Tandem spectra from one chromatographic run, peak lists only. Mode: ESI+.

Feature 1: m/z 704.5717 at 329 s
Peak m/z|Int.
184.073|414
185.077|142
186.077|124
352.358|64
429.375|119
431.352|56
447.347|42
469.365|874
475.299|33
492.322|26
492.423|170
534.455|66
704.566|1000

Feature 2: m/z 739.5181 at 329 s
Peak m/z|Int.
540.474|297
664.468|369
723.542|1000
739.514|128

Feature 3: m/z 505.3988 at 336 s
Peak m/z|Int.
59.063|1000
133.101|33
149.022|680
165.089|356
166.095|244
167.032|84
193.090|40
203.127|151
203.144|34
204.128|76
206.124|31
231.140|44
289.182|37
307.191|175
315.257|39
427.351|45
428.373|130
429.383|200
430.383|100
445.334|46
445.372|226
447.344|576
447.370|66
447.380|51
505.399|244

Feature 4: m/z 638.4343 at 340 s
Peak m/z|Int.
88.112|312
223.050|73
271.206|83
279.113|75
335.179|127
453.117|112
509.189|198
565.248|229
621.307|981
621.394|59
638.433|1000

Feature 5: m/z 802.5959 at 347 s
Peak m/z|Int.
219.174|1000
220.178|571
729.466|41
752.518|36
754.535|112
785.529|328

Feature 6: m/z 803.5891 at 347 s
Peak m/z|Int.
219.175|1000
220.178|674
221.181|125
785.529|42
786.531|211

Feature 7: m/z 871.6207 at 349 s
Peak m/z|Int.
184.073|145
829.581|696
854.567|1000
871.615|179

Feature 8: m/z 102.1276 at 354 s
Peak m/z|Int.
57.072|41
60.047|1000
60.083|323
102.129|509

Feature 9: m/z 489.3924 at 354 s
Peak m/z|Int.
131.084|426
137.060|297
139.076|399
149.135|207
151.073|125
163.146|130
175.145|134
177.091|688
191.144|328
203.108|48
373.313|196
428.389|280
429.386|140
445.346|214
445.370|1000
489.385|824

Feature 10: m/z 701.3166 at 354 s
Peak m/z|Int.
125.001|32
131.090|124
137.097|67
139.075|175
149.096|35
165.091|102
175.150|45
177.096|242
184.074|1000
204.137|65
219.144|51
233.231|35
307.298|80
417.367|47
429.375|351
445.368|498
489.378|164
489.394|248

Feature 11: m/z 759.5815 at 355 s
Peak m/z|Int.
184.074|1000
185.077|103
186.078|55
650.517|30
699.563|53
703.574|360
717.587|299
718.540|247
718.588|188

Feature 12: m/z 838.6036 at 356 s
Peak m/z|Int.
184.074|246
780.551|424
782.562|373
830.568|1000
838.608|58

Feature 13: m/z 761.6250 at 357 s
Peak m/z|Int.
184.074|378
185.077|32
703.575|1000
705.580|301
761.620|155

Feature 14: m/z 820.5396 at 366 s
Peak m/z|Int.
162.955|92
184.073|153
369.351|1000
404.387|49
599.504|33
637.459|80
761.449|935

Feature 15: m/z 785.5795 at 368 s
Peak m/z|Int.
184.074|319
185.077|43
186.078|28
725.556|19
782.570|313
785.580|1000

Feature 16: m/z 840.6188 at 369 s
Peak m/z|Int.
184.073|226
782.570|1000
785.579|951
840.621|240

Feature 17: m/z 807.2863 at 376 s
Peak m/z|Int.
125.000|42
184.073|1000
184.960|37
185.075|224
804.985|124

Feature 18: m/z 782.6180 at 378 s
Peak m/z|Int.
125.000|54
184.073|1000
184.960|54
185.066|36
496.338|37
579.533|64
780.062|165

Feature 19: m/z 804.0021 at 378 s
Peak m/z|Int.
184.073|853
621.482|97
745.475|91
782.566|1000
783.567|176
784.573|71

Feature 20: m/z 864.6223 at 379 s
Peak m/z|Int.
184.072|150
645.483|160
769.472|228
782.566|87
783.569|37
804.549|138
806.567|872
807.570|59
828.549|1000
864.620|159

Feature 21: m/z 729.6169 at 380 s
Peak m/z|Int.
184.073|1000
717.589|239

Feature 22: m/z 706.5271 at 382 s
Peak m/z|Int.
125.002|85
184.073|1000
185.076|124
186.079|45
706.533|243

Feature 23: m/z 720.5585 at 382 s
Peak m/z|Int.
184.073|554
185.076|90
706.591|56
718.593|1000
720.559|243

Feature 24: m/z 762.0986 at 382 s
Peak m/z|Int.
125.000|40
184.074|1000
185.076|63
186.077|45
758.569|237

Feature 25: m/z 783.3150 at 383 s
Peak m/z|Int.
125.000|31
184.073|1000
185.076|247
781.064|83
781.555|82

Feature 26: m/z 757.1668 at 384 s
Peak m/z|Int.
125.001|33
184.073|1000
185.075|51
755.585|37

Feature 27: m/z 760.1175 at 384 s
Peak m/z|Int.
86.098|32
125.000|66
184.073|1000
185.076|403
186.077|100
756.553|51
757.139|30
758.138|45
758.569|45

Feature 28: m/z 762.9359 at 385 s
Peak m/z|Int.
125.000|35
184.073|1000
185.076|323
186.077|193
187.080|35
759.569|383
760.574|849

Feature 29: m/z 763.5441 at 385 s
Peak m/z|Int.
184.073|1000
185.076|492
186.078|497
187.081|140
188.082|45
759.570|431
760.156|30
760.572|982

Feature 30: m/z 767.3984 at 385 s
Peak m/z|Int.
184.073|206
758.569|1000
759.572|310
762.581|118
763.581|73

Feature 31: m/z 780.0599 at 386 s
Peak m/z|Int.
184.073|213
597.483|58
721.474|70
758.568|1000
759.571|395
760.573|61
767.574|87

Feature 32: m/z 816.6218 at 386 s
Peak m/z|Int.
184.073|301
605.546|54
649.517|128
721.477|38
758.568|1000
759.568|72
780.549|246
782.569|48
783.570|43
784.581|53
790.569|565
806.563|43

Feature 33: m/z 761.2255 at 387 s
Peak m/z|Int.
184.074|1000
185.076|331
186.078|202
759.140|34

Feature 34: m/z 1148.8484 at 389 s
Peak m/z|Int.
184.073|81
502.326|39
721.475|39
758.568|1000
759.570|258
760.573|89
761.576|234
777.548|77
780.549|626
781.550|380
782.564|262

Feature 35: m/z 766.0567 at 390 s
Peak m/z|Int.
184.073|428
339.289|64
359.258|143
361.271|47
385.275|46
390.277|93
580.537|65
581.536|51
607.505|103
625.518|1000
748.526|794
748.572|570

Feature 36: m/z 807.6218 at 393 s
Peak m/z|Int.
184.073|1000
185.076|69
624.501|80
748.495|83
782.568|601
804.982|30

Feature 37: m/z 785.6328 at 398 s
Peak m/z|Int.
125.000|51
184.073|1000
184.960|50
185.075|285
783.072|157

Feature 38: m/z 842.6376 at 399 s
Peak m/z|Int.
184.073|213
784.583|1000
796.583|698
842.634|225

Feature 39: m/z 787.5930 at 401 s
Peak m/z|Int.
184.074|205
185.076|40
186.078|27
784.584|101
785.586|7
787.593|1000

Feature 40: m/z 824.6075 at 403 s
Peak m/z|Int.
184.073|165
624.502|49
748.491|66
766.570|205
807.569|1000
808.583|47
824.609|402

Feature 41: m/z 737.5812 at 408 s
Peak m/z|Int.
184.073|175
185.076|73
186.077|55
361.272|282
364.261|133
583.508|111
724.526|1000
737.577|975

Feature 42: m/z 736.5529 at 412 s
Peak m/z|Int.
184.073|575
185.076|156
186.076|67
579.532|1000
694.535|109

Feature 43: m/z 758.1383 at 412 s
Peak m/z|Int.
184.073|1000
361.274|116
387.289|30
390.276|72
579.532|44
609.521|71
736.575|156
750.542|525

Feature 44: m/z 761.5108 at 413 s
Peak m/z|Int.
125.000|52
184.073|1000
184.960|49
185.075|281
758.568|113
759.149|151

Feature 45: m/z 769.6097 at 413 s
Peak m/z|Int.
184.074|1000
185.076|141
760.585|297
761.588|301
762.592|435

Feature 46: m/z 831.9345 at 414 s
Peak m/z|Int.
184.073|179
794.606|117
798.600|1000

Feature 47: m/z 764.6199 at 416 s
Peak m/z|Int.
184.073|370
185.076|81
186.077|85
579.533|159
623.535|40
744.588|1000

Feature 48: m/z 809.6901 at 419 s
Peak m/z|Int.
184.073|1000
780.586|129
791.641|31

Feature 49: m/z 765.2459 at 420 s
Peak m/z|Int.
184.073|824
185.075|134
186.080|242
388.291|155
580.527|253
580.540|308
580.552|47
624.530|1000

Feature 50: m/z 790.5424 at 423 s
Peak m/z|Int.
184.073|356
185.076|107
186.077|101
341.305|62
627.534|668
768.580|1000

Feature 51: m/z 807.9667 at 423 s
Peak m/z|Int.
184.073|285
185.076|48
186.077|32
625.517|32
627.533|86
749.508|40
768.576|177
786.599|187
787.603|214
788.605|48
789.608|42
790.612|1000

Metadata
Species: Homo sapiens
Material: plasma
Study: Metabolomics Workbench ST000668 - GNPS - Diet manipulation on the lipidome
